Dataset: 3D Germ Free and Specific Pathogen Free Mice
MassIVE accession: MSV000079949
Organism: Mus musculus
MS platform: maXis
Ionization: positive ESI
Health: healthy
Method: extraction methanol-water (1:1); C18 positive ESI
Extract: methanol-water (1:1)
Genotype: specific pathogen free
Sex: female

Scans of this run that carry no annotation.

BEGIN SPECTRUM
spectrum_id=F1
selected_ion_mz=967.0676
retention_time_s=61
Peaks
120.0865,7
144.0750,10
230.9888,7
529.9902,10
669.0551,7
679.4143,11
767.8777,8
922.0065,100
923.0126,21
945.5259,7
END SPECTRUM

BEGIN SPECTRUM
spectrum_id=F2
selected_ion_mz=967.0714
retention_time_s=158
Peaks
249.0568,14
285.0983,12
439.9784,14
595.1556,13
662.9202,12
762.3195,15
768.4899,12
921.9048,12
922.0086,100
923.0081,35
END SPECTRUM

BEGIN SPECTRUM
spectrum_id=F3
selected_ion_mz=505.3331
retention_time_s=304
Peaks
64.0397,17
120.0843,17
125.0751,18
175.9952,16
205.0886,16
209.0876,16
217.1602,18
271.2084,17
446.6998,18
505.3366,100
END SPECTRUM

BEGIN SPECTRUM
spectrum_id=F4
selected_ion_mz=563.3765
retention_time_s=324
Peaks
129.1108,12
205.1315,17
207.8507,12
253.0915,12
297.1207,13
369.0999,14
426.6916,13
432.2736,12
560.0974,13
563.3727,100
END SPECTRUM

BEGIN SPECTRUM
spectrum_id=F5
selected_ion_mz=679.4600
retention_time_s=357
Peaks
114.0970,16
201.1453,16
203.1462,16
238.0876,16
247.1186,16
345.9940,16
460.1855,18
535.2431,17
593.3089,20
679.4593,100
END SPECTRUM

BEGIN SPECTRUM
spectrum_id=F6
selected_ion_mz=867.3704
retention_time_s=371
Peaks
129.1085,6
136.0833,6
415.2149,7
437.1868,7
453.1652,100
454.1712,32
455.1628,22
456.1683,6
578.2600,6
622.6913,6
END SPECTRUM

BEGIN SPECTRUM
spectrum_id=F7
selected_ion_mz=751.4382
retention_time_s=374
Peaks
104.1114,8
141.0737,7
306.8476,8
338.1449,8
437.1927,100
438.1968,24
439.1908,17
518.1407,8
603.0323,9
625.0250,7
END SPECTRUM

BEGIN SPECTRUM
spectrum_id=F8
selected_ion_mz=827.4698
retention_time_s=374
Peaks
97.0361,6
237.0246,7
370.2883,7
411.2589,7
437.1917,100
438.1981,21
439.1990,13
490.2879,10
643.2001,6
681.3329,8
END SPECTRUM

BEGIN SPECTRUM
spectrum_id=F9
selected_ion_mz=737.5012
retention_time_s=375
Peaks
129.1085,16
239.1624,17
251.0968,28
273.1433,17
292.1255,17
437.1973,58
441.3593,15
481.3481,17
642.2780,15
737.5013,100
END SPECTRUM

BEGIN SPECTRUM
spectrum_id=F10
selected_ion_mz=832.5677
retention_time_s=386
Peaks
216.0632,26
299.2574,74
422.2690,21
423.2750,22
437.1921,91
438.1970,44
440.2759,100
441.2729,30
442.2826,19
516.3134,23
END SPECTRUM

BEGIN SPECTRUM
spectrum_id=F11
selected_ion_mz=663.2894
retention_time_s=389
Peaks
98.9960,12
151.0087,7
155.0154,41
173.0286,13
229.0501,9
337.2740,100
338.2724,28
339.2718,8
474.2960,8
586.1263,7
END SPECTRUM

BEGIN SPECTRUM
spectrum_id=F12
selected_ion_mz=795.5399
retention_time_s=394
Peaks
104.1168,12
125.0974,12
148.0797,13
184.0770,11
230.0623,13
242.1969,13
292.2173,15
362.9427,12
516.2331,14
795.5408,100
END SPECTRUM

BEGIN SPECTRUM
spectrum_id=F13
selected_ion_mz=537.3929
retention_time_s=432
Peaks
104.1112,12
184.0748,38
221.1977,14
242.2857,37
259.1321,12
269.0423,12
299.1729,13
325.2750,13
493.2835,12
537.3920,100
END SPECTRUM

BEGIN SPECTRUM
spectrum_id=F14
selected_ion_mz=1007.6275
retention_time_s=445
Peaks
104.1153,20
341.3062,33
464.3148,28
465.3108,17
482.3202,100
483.3230,46
484.3307,19
524.3676,32
526.2885,62
527.2897,36
END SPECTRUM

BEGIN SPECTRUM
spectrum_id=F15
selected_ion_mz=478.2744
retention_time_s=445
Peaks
124.0215,9
124.1212,5
127.1556,5
137.1406,5
295.1127,5
307.1194,5
310.3105,20
341.3052,100
363.2458,5
478.2764,21
END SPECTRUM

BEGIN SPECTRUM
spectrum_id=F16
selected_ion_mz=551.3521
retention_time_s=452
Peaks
177.0937,17
184.0748,100
199.0979,20
220.0401,15
277.1391,16
339.2864,23
367.3365,17
368.3243,16
461.2814,17
551.3534,46
END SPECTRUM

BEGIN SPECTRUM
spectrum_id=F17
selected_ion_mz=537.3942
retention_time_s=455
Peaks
201.0888,11
225.1219,11
280.1722,12
330.2845,12
339.2909,11
453.7477,11
479.3460,16
480.2364,12
495.3471,12
537.3906,100
END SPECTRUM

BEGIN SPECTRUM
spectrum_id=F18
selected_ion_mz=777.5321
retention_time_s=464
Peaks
150.0818,8
174.9288,8
319.2245,12
320.2312,8
321.2400,100
322.2431,29
323.2545,37
481.3563,17
482.3584,8
777.5323,40
END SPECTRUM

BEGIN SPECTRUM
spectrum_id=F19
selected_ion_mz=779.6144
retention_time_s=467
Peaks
321.2390,100
322.2439,14
323.2543,15
323.2885,5
324.2256,5
324.2574,6
481.2304,5
482.3665,5
777.5364,19
777.6515,5
END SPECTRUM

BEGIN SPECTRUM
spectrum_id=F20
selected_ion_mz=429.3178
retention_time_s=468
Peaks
86.1066,15
119.0867,8
165.0988,12
166.0987,11
180.9049,8
251.2071,8
291.2837,8
324.3245,20
325.3269,13
429.3180,100
END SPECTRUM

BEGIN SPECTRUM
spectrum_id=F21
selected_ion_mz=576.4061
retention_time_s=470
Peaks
104.1138,45
104.1356,24
184.0769,100
185.0792,26
195.0105,21
265.0697,18
305.2029,18
313.2695,28
574.2567,24
576.4081,63
END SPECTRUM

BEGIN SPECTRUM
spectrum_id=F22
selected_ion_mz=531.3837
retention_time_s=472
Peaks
89.0132,26
115.0256,22
143.0230,39
144.0233,12
161.0297,16
283.2649,12
294.8939,14
332.1403,13
429.2983,13
531.3859,100
END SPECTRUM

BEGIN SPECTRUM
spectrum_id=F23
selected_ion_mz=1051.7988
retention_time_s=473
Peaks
339.1543,7
450.9065,9
465.3380,10
483.3473,7
522.4206,9
537.1208,10
537.3932,100
538.3975,73
539.3932,29
540.3810,9
END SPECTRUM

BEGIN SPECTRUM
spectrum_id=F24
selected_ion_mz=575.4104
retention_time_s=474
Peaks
104.1152,13
120.9724,13
184.0756,13
255.1160,15
309.1638,13
359.2293,13
458.3577,14
458.7195,15
491.3383,21
575.4080,100
END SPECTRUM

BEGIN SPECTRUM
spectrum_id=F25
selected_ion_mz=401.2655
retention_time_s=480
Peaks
81.0824,31
91.0623,54
106.0836,29
107.0919,54
119.0896,25
169.1027,35
267.2172,24
283.2382,25
311.2375,38
399.3073,100
END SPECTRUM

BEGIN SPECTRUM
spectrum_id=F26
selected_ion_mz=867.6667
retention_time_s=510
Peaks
140.9641,5
220.8550,6
283.0343,6
459.2747,8
536.2830,6
537.2869,6
537.3942,100
537.4664,8
538.3974,50
539.3987,19
END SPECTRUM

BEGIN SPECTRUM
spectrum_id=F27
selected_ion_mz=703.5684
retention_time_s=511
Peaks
184.0140,15
184.0764,100
185.0782,17
351.2569,23
355.3557,17
371.1629,28
373.2135,40
373.2575,22
374.2088,26
465.1582,16
END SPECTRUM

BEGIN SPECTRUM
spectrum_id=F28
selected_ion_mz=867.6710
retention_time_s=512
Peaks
173.0254,10
354.0753,10
359.6704,9
437.2595,10
469.7309,10
537.3908,100
537.5173,9
538.4005,40
539.3954,12
865.4512,13
END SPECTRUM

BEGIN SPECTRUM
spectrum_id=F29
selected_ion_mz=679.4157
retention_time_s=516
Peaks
149.0682,4
311.2437,4
321.2473,4
349.2180,7
350.2096,5
364.2959,7
414.9518,4
495.5247,5
537.3985,7
679.4171,100
END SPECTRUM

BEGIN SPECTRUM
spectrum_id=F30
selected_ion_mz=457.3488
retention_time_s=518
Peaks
93.0791,6
137.1016,12
160.0959,7
165.0918,17
189.0943,6
241.2263,6
254.1517,7
299.2381,7
321.2862,6
457.3492,100
END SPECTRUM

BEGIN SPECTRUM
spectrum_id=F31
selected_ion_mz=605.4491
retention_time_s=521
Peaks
105.1175,4
322.0099,3
323.2516,4
325.2114,100
326.2124,12
327.2307,4
557.2822,4
603.2712,3
603.3412,4
603.4427,13
END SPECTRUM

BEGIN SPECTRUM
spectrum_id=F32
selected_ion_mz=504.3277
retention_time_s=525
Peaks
109.0750,15
181.1283,19
191.1107,16
208.1360,26
236.1310,22
237.1398,17
321.2615,15
390.1869,21
502.3091,18
504.3293,100
END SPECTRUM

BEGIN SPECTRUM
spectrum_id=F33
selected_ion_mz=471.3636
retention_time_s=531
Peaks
95.0938,14
157.0871,15
159.0959,16
159.1191,14
164.1555,14
210.1551,17
251.1784,14
307.0978,15
413.8345,15
471.3654,100
END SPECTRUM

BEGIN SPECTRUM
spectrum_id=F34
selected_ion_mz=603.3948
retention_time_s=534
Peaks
109.1083,20
293.1727,18
331.1521,17
409.2682,23
492.2666,18
522.4023,25
537.3940,17
543.3847,22
601.5149,17
603.3998,100
END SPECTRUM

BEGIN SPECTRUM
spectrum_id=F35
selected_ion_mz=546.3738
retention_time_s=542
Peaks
225.0767,17
251.0838,11
295.2113,11
434.2470,34
437.2026,18
512.9857,10
527.3525,12
543.2937,13
544.2803,16
546.3718,100
END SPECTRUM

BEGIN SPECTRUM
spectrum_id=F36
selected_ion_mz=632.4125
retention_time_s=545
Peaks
179.0966,10
279.1650,10
279.1916,10
348.1492,23
355.2807,10
377.2379,12
460.2668,13
520.2844,19
573.4048,11
632.4148,100
END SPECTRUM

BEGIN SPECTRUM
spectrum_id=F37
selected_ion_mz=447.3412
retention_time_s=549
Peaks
91.0632,19
95.1054,20
99.0117,21
106.0856,21
109.0686,19
151.1160,32
155.0360,30
399.2776,17
445.3630,34
447.3405,100
END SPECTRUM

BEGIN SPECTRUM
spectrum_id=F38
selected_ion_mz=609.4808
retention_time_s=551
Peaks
190.9045,12
290.1343,12
327.2267,100
328.2327,24
329.2290,15
463.2981,16
481.2648,12
529.3970,12
595.5476,12
606.4978,15
END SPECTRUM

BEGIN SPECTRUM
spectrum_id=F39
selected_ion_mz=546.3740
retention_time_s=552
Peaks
235.1348,14
305.2545,13
317.2513,12
322.1667,22
361.1230,15
371.2601,13
412.3130,13
416.2382,25
434.2507,35
546.3738,100
END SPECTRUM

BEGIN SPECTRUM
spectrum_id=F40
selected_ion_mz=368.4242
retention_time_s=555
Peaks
81.0799,13
86.1046,13
96.0947,11
109.1061,13
173.0175,11
194.2034,14
235.1187,13
324.3235,100
325.3270,12
368.4227,67
END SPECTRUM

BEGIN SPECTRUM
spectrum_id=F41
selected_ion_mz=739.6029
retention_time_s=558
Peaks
104.1132,9
151.1502,9
239.9928,10
344.1252,9
347.2826,13
379.2037,10
381.2977,100
382.3009,11
413.2644,10
737.4366,10
END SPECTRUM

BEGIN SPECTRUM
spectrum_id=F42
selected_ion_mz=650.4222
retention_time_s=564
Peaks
115.0863,18
508.3861,26
568.4236,16
590.4063,55
591.4021,29
647.4240,23
647.5350,17
648.4088,22
648.4642,20
650.4205,100
END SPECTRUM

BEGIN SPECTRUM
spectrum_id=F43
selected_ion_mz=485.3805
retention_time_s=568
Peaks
98.1140,10
165.0277,10
212.0586,10
230.8710,11
235.2560,11
319.2268,11
439.3487,10
447.2948,11
483.3652,14
485.3810,100
END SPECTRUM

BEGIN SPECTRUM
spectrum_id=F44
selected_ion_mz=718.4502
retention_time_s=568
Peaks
117.0970,27
133.0934,26
157.1122,22
175.1375,26
184.0755,51
186.1259,19
195.0076,20
334.1701,20
716.4240,37
718.4424,100
END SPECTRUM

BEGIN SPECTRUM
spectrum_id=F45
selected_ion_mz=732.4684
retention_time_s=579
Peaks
168.0648,9
184.0762,13
279.1616,12
306.1730,21
336.1773,11
675.4354,9
728.4904,12
728.9866,20
730.4554,13
732.4611,100
END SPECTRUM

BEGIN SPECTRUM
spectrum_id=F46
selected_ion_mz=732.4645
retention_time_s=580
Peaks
184.0768,14
249.1067,14
306.1700,23
320.1862,13
324.1752,15
555.1773,18
672.4458,22
674.4387,15
729.4893,13
732.4662,100
END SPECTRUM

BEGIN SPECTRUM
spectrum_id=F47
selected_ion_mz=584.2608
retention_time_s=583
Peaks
227.1199,6
269.1081,5
271.1051,4
272.1572,5
286.1321,20
287.1352,6
297.1277,4
298.1317,4
299.1402,100
300.1434,25
END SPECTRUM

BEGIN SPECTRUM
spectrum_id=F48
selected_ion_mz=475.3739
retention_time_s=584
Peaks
82.9562,17
169.0998,13
209.8413,14
258.1876,15
293.1761,14
307.1073,18
311.2916,20
365.1956,37
473.3557,26
475.3730,100
END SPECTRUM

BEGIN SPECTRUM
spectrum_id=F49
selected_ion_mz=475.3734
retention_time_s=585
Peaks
153.0609,53
181.8174,20
222.1950,22
243.1968,22
265.2150,20
311.2980,28
365.1909,25
383.6566,24
473.3506,35
475.3748,100
END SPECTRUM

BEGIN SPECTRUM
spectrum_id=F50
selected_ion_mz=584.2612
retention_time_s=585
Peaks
95.0938,10
119.0887,10
213.1046,12
228.1425,10
269.1008,14
286.1338,36
287.1343,19
299.1383,100
300.1463,18
309.1707,11
END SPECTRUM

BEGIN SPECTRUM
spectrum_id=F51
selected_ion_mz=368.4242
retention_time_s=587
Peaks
86.1065,10
93.0792,8
95.0947,9
97.1125,12
124.1233,10
183.1887,15
268.2627,11
324.3257,63
325.3281,10
368.4238,100
END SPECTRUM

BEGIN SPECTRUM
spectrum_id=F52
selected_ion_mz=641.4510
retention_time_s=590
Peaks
187.0491,12
262.1418,15
289.1935,15
317.1826,24
335.2006,12
391.2841,15
477.3198,100
478.3159,23
639.4357,12
641.4447,73
END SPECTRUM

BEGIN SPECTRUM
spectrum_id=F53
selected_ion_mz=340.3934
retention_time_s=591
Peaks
83.0957,19
95.0939,14
115.0629,13
123.1196,15
138.1090,13
147.0848,15
179.1366,15
214.0373,13
298.3175,13
340.3913,100
END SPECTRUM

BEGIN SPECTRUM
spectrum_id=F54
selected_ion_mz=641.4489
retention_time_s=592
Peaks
262.1463,16
269.1516,17
280.1546,18
323.1669,16
413.2684,23
477.3175,100
478.3196,67
553.4116,16
584.3875,18
641.4453,49
END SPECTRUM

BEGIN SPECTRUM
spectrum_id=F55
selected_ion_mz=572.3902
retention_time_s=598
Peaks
175.1115,18
202.1227,26
237.1193,25
246.1570,18
248.1321,24
266.1397,16
400.2453,36
512.3717,49
513.3752,22
572.3931,100
END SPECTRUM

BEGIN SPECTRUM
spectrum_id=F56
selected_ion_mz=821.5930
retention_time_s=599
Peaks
184.0840,12
287.6949,11
319.1129,12
349.2106,13
357.2466,12
385.2626,16
483.2642,12
651.4282,11
685.4398,14
821.5899,100
END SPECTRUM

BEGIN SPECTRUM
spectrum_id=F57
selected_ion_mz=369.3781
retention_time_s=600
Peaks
81.0806,12
86.1093,13
93.0772,12
151.1454,13
269.2607,12
324.3265,100
325.3268,25
327.4023,13
353.0210,13
369.3831,20
END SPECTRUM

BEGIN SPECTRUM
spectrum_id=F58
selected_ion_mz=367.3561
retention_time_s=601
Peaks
94.8943,17
109.1060,25
122.1119,22
137.1361,15
173.1456,16
183.1904,23
322.3239,15
324.3258,100
324.3971,16
325.0490,18
END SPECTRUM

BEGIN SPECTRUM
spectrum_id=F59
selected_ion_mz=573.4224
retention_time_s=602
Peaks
203.1290,16
219.1124,14
248.0879,17
299.2209,15
331.2344,15
359.2271,24
461.2972,33
462.3034,16
571.4196,67
573.4214,100
END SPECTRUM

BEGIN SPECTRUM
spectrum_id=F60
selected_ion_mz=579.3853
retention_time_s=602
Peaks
135.1235,13
184.8966,10
322.2097,11
348.3307,12
467.2634,14
540.2903,11
542.4873,12
576.3737,12
577.3651,18
579.3856,100
END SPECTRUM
